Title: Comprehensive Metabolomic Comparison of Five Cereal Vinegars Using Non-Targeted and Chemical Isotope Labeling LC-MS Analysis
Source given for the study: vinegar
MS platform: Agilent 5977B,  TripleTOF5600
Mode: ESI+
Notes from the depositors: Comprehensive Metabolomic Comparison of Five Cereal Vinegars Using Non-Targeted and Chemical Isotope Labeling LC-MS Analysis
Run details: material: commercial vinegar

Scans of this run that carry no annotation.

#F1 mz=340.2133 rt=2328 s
mass/charge;norm. int.
60.0829;43
80.9491;100

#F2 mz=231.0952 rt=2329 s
mass/charge;norm. int.
53.0408;23
91.0470;30
103.0556;16
119.0915;35
150.0862;19
160.0806;100
173.0704;42
189.1017;65
203.1206;90

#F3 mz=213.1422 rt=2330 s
mass/charge;norm. int.
78.0346;5
168.0701;5
169.0742;19
179.0531;10
183.0847;5
184.0800;20
185.1010;22
194.0701;10
196.0871;100
197.0938;42
210.0934;8
211.0977;42

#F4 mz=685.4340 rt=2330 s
mass/charge;norm. int.
73.0507;16
147.0612;15
221.0842;32
281.0565;20
324.9933;19
341.0153;93
342.0182;62
355.0563;26
355.0786;28
356.0729;41
401.9743;31
401.9971;18
429.0882;70
430.0891;100

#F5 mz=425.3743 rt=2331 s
mass/charge;norm. int.
80.9461;31
109.1025;12
149.1291;14
357.1617;22
365.1826;100
365.2147;33
407.3726;46

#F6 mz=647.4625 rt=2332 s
mass/charge;norm. int.
495.4371;100

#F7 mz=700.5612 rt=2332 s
mass/charge;norm. int.
119.0878;8
185.0791;10
637.6046;76
700.5579;100

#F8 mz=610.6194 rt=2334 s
mass/charge;norm. int.
221.0883;7
250.9623;5
267.0008;18
281.2900;28
282.2661;22
282.2825;36
299.3016;10
309.3307;18
310.3094;64
327.3263;5
327.3378;5
355.0670;45
355.0832;14
565.5679;100

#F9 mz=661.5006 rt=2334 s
mass/charge;norm. int.
626.4152;100

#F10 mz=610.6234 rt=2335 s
mass/charge;norm. int.
221.0854;14
266.9978;9
281.0449;23
281.2914;8
282.2741;35
282.2908;6
299.2979;6
309.3300;8
310.3084;51
327.3375;13
355.0732;58
356.0583;7
415.0312;6
565.5616;100

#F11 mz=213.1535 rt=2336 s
mass/charge;norm. int.
134.0706;4
140.0446;4
147.0955;4
152.0544;6
167.0593;3
168.0664;11
169.0786;25
179.0663;5
195.0829;31
196.0835;100
197.0923;88
211.0918;16
211.1051;36

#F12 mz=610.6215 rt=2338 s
mass/charge;norm. int.
221.0929;7
266.9917;7
281.0503;24
281.2991;8
282.2750;54
299.3084;11
309.3172;8
309.3368;8
310.3040;38
311.2918;6
327.3309;6
355.0689;46
565.5668;100
610.6224;8

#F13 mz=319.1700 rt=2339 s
mass/charge;norm. int.
80.9499;63
201.0492;100

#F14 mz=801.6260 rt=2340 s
mass/charge;norm. int.
95.0850;18
174.0121;18
254.8136;22
254.8325;56
314.7872;17
372.7311;27
372.7516;18
430.7115;29
559.4804;22
604.6020;46
693.5393;37
720.4641;100
720.4948;63
727.5081;25

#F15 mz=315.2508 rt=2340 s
mass/charge;norm. int.
80.9498;100
139.1076;14
196.9869;34
255.1564;29
256.8164;39

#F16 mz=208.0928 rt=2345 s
mass/charge;norm. int.
69.0714;5
91.0556;26
93.0728;23
131.0460;42
148.0830;15
149.0585;100
152.0653;60
162.0903;31
165.0703;55
166.1136;8
178.0732;97
190.0957;17

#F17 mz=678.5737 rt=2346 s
mass/charge;norm. int.
133.0896;6
174.0104;14
174.9965;2
247.2073;3
309.2742;9
535.3267;12
660.5601;18
660.6146;22
660.6436;9
678.5735;100

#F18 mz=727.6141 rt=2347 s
mass/charge;norm. int.
119.0845;12
254.8305;17
270.2398;35
727.6096;100

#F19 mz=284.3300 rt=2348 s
mass/charge;norm. int.
55.0552;8
73.0308;26
80.9525;100
82.9487;56

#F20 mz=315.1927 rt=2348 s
mass/charge;norm. int.
80.9494;60
82.9426;21
196.8571;8
266.0249;100
282.0460;66

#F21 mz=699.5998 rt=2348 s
mass/charge;norm. int.
119.0854;5
312.2971;13
654.4593;74
699.5925;100

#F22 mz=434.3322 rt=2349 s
mass/charge;norm. int.
71.0869;8
120.0971;3
149.0199;100
150.0248;54

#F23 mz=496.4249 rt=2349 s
mass/charge;norm. int.
80.9474;21
82.9442;4
89.0611;9
133.0860;8
177.1144;6
283.1746;100

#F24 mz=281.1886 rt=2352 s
mass/charge;norm. int.
67.0532;7
80.9481;16
122.0273;5
122.0366;5
149.0220;58
150.0244;100
151.0283;78
151.1090;22
164.9245;6
181.0910;24
202.0380;19
202.0522;31
203.0505;19
203.0609;13

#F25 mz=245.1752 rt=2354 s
mass/charge;norm. int.
69.0720;30
70.0669;30
81.0687;16
91.0566;17
98.0653;35
103.0543;27
115.0377;38
120.0739;10
120.0832;10
125.0676;30
132.0853;31
154.0848;100
181.0967;48

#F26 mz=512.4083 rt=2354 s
mass/charge;norm. int.
57.0755;3
89.0644;6
133.0806;3
256.2641;100
283.2603;96
327.2056;7
495.3775;9
510.8389;12
512.4062;25

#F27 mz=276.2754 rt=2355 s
mass/charge;norm. int.
55.0562;5
203.0454;9
218.0808;72
258.2667;20
276.2742;100

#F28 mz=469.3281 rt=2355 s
mass/charge;norm. int.
80.9506;22
171.0049;16
284.1906;21
329.1738;100

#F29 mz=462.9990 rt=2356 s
mass/charge;norm. int.
184.8795;3
198.2259;10
281.0553;4
376.3911;46
385.0823;5
463.0051;100

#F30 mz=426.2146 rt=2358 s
mass/charge;norm. int.
81.0742;3
101.0591;5
128.0687;4
164.9199;4
201.0533;3
259.0995;5
365.1953;2
366.1928;19
385.1843;10
409.3369;6
426.2161;100

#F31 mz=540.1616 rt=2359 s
mass/charge;norm. int.
149.0706;26
256.2599;26
282.0517;51
283.0528;100
284.0499;65
284.2983;16
285.0451;81
311.2883;53
311.3054;23
327.2002;25
329.9748;17
419.0313;43
507.1069;63
523.1548;16

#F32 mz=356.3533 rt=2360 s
mass/charge;norm. int.
72.0820;23
73.0326;17
153.0695;8
211.1001;39
310.2307;12
310.3090;24
338.3398;100

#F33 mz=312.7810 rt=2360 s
mass/charge;norm. int.
55.0615;5
80.9474;100
91.0640;48
149.0179;23
184.9849;9
196.8680;35
197.1126;9

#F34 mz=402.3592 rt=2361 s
mass/charge;norm. int.
57.0388;4
57.0739;4
127.1146;9
283.2593;100
402.3650;73

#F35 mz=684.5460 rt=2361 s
mass/charge;norm. int.
73.0477;5
147.0664;10
207.0351;15
221.0851;22
267.0026;31
281.0524;18
295.1059;5
324.9916;7
341.0201;67
355.0701;38
371.0941;5
400.9851;11
429.0871;100
684.5422;15

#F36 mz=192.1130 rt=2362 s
mass/charge;norm. int.
65.0436;27
77.0399;13
91.0556;81
106.0683;28
108.0032;24
119.0497;41
134.0919;13
136.0338;14
149.0222;14
149.0365;41
150.0368;29
162.0354;100
163.0402;45
164.0803;22

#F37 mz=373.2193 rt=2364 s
mass/charge;norm. int.
73.0487;15
80.9496;19
144.1113;8
250.9898;50
252.9649;54
266.9978;46
268.9946;51
269.0073;10
283.0436;28
343.0872;25
355.0615;18
355.0846;8
357.0732;83
373.2208;100

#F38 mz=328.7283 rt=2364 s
mass/charge;norm. int.
80.9478;20
80.9722;10
82.9436;4
98.9854;100
174.9957;12
208.0276;13
252.9924;11

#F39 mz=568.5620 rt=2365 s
mass/charge;norm. int.
174.0160;9
283.2538;39
283.2824;16
284.2967;63
311.2853;29
311.2960;31
311.3129;12
312.3315;39
550.5590;5
568.5546;100

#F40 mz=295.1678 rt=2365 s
mass/charge;norm. int.
77.0430;16
91.0559;18
95.0905;12
151.0537;26
199.0247;61
201.0537;100
207.0312;44
213.1158;36
217.0374;9
217.0488;68

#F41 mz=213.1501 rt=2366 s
mass/charge;norm. int.
56.0508;7
91.0566;9
131.0549;10
143.0694;8
167.0608;9
169.0752;33
179.0503;9
179.0626;27
181.0700;12
184.0924;23
194.0642;16
196.0838;100
197.0941;91
211.0997;76

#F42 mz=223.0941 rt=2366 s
mass/charge;norm. int.
57.0372;6
65.0392;4
93.0327;13
93.0762;16
98.0626;5
118.9966;12
145.0729;39
149.0220;38
162.9670;14
189.0212;7
191.0002;85
193.1275;15
207.0328;100
208.0976;12

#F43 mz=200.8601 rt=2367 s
mass/charge;norm. int.
70.0675;56
70.0754;15
117.0558;20
127.0581;41
128.0549;97
138.0924;86
158.1030;46
159.0698;72
173.0779;48
184.1049;75
185.0722;100
186.0767;25

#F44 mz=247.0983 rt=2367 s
mass/charge;norm. int.
124.0860;100
148.0879;25
165.1183;6
229.1194;5

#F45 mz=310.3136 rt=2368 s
mass/charge;norm. int.
73.0661;24
80.9502;100
222.1169;41
310.3138;98

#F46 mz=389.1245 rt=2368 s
mass/charge;norm. int.
73.0479;25
74.0506;6
80.9484;6
129.0510;10
250.9765;13
251.9607;9
251.9767;8
267.0027;39
267.9998;72
281.0515;7
282.0559;6
286.0181;6
356.0716;100
372.0927;22

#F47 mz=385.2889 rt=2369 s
mass/charge;norm. int.
55.0565;7
69.0716;12
98.0709;6
98.1010;7
122.1062;9
174.0129;10
234.2340;7
304.3150;33
313.0949;12
322.3155;35
324.3070;7
324.3276;30
339.3429;100
385.2910;48

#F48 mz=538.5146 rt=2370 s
mass/charge;norm. int.
147.0622;40
148.0758;14
250.9841;24
265.0179;15
281.0412;15
281.0546;80
282.2917;32
283.0479;100
327.9618;16
328.9568;16
341.0150;11
417.0297;42
521.1407;34
538.5178;14

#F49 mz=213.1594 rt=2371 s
mass/charge;norm. int.
91.0519;7
116.0481;11
131.0582;11
132.0562;9
152.0433;5
153.0461;6
168.0640;10
169.0703;33
179.0563;10
194.0683;7
196.0702;18
196.0844;100
197.0942;95
211.0976;89

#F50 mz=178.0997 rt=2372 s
mass/charge;norm. int.
65.0415;5
91.0566;16
94.0694;33
107.0733;7
109.0119;4
117.0642;15
120.0783;25
121.0876;17
132.0828;8
134.0924;18
136.0255;36
162.0354;100
163.0431;40
163.0507;39

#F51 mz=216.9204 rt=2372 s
mass/charge;norm. int.
70.0678;45
71.0541;18
80.9480;59
86.0981;30
87.1035;20
145.0835;39
198.1060;100
199.1188;46

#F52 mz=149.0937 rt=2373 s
mass/charge;norm. int.
51.0264;15
57.9354;13
59.0574;3
65.0420;100
77.0350;8
93.0365;46
121.0350;59

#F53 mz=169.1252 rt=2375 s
mass/charge;norm. int.
68.0484;16
70.0678;6
89.0355;35
115.0549;100
140.0487;32
167.0654;25

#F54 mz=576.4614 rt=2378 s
mass/charge;norm. int.
57.0751;3
71.0866;9
105.0017;4
164.9163;3
253.1618;4
273.1863;4
285.2299;7
345.1916;7
345.2144;17
531.4128;100

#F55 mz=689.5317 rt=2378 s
mass/charge;norm. int.
57.0760;6
224.0859;3
256.8126;7
258.8146;10
268.9969;7
345.0047;4
357.0735;8
431.0671;18
631.5807;16
689.5291;100

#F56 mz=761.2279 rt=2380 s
mass/charge;norm. int.
207.0343;28
221.0885;23
223.0821;41
267.0075;13
281.0589;41
281.0716;20
283.0459;20
342.0160;36
343.0096;15
343.0213;26
401.9651;24
432.0840;33
506.1057;41
761.2208;100

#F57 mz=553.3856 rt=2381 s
mass/charge;norm. int.
138.9031;2
313.1808;71
553.3812;100

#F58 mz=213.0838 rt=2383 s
mass/charge;norm. int.
140.0497;13
168.0667;23
169.0678;22
170.0801;18
173.0923;8
179.0606;24
184.0954;16
194.0739;16
195.0801;33
196.0851;100
197.0947;91
198.0857;8
210.0860;10
211.0972;80

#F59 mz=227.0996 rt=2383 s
mass/charge;norm. int.
53.0409;14
77.0430;8
81.0744;8
83.0837;34
90.9832;27
96.0833;9
154.0699;12
155.0656;23
181.0733;100
184.0945;50
209.1455;40
227.1032;28

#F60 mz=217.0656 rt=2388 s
mass/charge;norm. int.
55.0551;10
80.9451;25
80.9494;69
90.9742;100
